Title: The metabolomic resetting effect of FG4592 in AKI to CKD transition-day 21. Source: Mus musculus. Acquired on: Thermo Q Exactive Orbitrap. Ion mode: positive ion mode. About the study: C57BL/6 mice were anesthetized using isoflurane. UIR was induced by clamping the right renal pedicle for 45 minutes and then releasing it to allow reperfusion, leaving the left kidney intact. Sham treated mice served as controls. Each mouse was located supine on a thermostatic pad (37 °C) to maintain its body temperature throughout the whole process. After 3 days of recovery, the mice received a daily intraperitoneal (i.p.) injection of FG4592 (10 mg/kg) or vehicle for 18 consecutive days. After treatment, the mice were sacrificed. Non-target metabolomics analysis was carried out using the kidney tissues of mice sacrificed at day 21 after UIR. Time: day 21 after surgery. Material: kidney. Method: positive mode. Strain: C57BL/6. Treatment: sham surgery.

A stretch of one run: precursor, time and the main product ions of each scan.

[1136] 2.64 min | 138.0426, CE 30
ProductMz	Rel. Int. %
81.0704	42
94.0403	61
110.0350	100
119.0354	66

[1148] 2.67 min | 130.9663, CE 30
ProductMz	Rel. Int. %
69.0705	8
84.0448	16
86.0968	100

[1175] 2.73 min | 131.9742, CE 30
ProductMz	Rel. Int. %
69.0705	7
86.0969	100

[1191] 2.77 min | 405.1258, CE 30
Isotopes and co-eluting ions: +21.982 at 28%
ProductMz	Rel. Int. %
137.0457	100

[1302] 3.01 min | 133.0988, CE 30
ProductMz	Rel. Int. %
86.0968	100
87.1001	12

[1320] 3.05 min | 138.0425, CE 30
ProductMz	Rel. Int. %
81.0704	72
94.0405	100
110.0351	88
110.0600	68
119.0352	53

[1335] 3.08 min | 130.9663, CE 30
ProductMz	Rel. Int. %
84.0449	6
86.0967	100

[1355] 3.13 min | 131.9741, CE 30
ProductMz	Rel. Int. %
86.0968	100

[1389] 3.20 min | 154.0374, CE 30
ProductMz	Rel. Int. %
72.9376	4
110.0351	100
111.0383	6
113.9639	8
128.0454	25
131.9741	6
136.0133	4

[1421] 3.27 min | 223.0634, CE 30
ProductMz	Rel. Int. %
57.0707	9
58.0659	6
93.0702	4
121.0647	5
149.0232	100
155.9745	8
165.0545	15
177.9561	8
200.9722	7
223.0632	4

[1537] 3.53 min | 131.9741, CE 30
ProductMz	Rel. Int. %
69.0705	4
86.0969	100

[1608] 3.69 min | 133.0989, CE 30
ProductMz	Rel. Int. %
69.0705	7
86.0968	100
87.1001	12

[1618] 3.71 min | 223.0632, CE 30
ProductMz	Rel. Int. %
57.0706	9
58.0659	5
136.0755	8
149.0232	100
150.0267	4
155.9745	8
165.0545	19
177.9561	7
200.9722	8
223.0617	4

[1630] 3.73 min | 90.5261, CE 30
ProductMz	Rel. Int. %
56.9655	14
70.0657	5
72.0814	100
73.0847	5
88.0235	3

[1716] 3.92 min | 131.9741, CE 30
ProductMz	Rel. Int. %
86.0968	100

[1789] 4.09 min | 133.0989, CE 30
ProductMz	Rel. Int. %
86.0969	100
87.1001	12

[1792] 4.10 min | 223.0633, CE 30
ProductMz	Rel. Int. %
57.0706	9
58.0658	4
121.0648	4
149.0232	100
150.0268	6
155.9745	9
156.9825	4
165.0544	11
177.9562	7
200.9721	9

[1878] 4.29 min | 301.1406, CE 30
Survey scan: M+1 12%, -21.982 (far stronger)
ProductMz	Rel. Int. %
81.0089	6
189.1673	7
245.0801	12
301.1397	100

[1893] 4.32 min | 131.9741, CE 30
ProductMz	Rel. Int. %
72.9377	5
86.0968	100

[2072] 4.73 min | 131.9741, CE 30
ProductMz	Rel. Int. %
72.9377	6
86.0969	100
113.9638	3

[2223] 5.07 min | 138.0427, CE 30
ProductMz	Rel. Int. %
94.0403	46
110.0352	100
119.0353	55

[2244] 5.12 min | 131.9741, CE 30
ProductMz	Rel. Int. %
72.9377	6
86.0968	100
113.9638	3

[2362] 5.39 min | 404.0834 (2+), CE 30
ProductMz	Rel. Int. %
136.0617	100
147.0223	6
151.9836	6
157.0429	6
159.0584	9
259.1112	4
261.1275	4
278.0620	9
348.0703	7
380.1318	11

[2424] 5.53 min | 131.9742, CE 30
ProductMz	Rel. Int. %
72.9377	4
86.0969	100

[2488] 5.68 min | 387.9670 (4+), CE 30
ProductMz	Rel. Int. %
129.1024	100
130.0502	41
173.0424	14
189.0869	22
208.1214	15
211.1443	16
241.1022	17
259.0924	44
390.4122	11
1163.6825	15

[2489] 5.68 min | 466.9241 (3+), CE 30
ProductMz	Rel. Int. %
126.0548	37
127.0866	100
155.0814	66
454.7372	20
503.2674	19
525.7946	25
574.3212	32
574.8234	24
622.8461	31
623.3495	19

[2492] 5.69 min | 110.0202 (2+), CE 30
ProductMz	Rel. Int. %
55.0550	7
69.0705	24
87.0044	100
87.5060	6
94.0122	4
96.0096	31
97.0098	8
98.5123	17
113.9638	22
131.9742	24

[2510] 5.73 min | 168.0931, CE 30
ProductMz	Rel. Int. %
120.0809	23
121.0842	100
122.0875	9
132.0524	4

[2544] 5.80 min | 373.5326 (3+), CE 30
ProductMz	Rel. Int. %
84.0812	19
120.0809	100
129.1023	48
147.0762	13
226.1185	11
227.1026	10
240.1344	12
249.1232	9
275.1712	13
501.2657	9

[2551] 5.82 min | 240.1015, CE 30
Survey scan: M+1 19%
ProductMz	Rel. Int. %
84.0810	1
240.1019	100
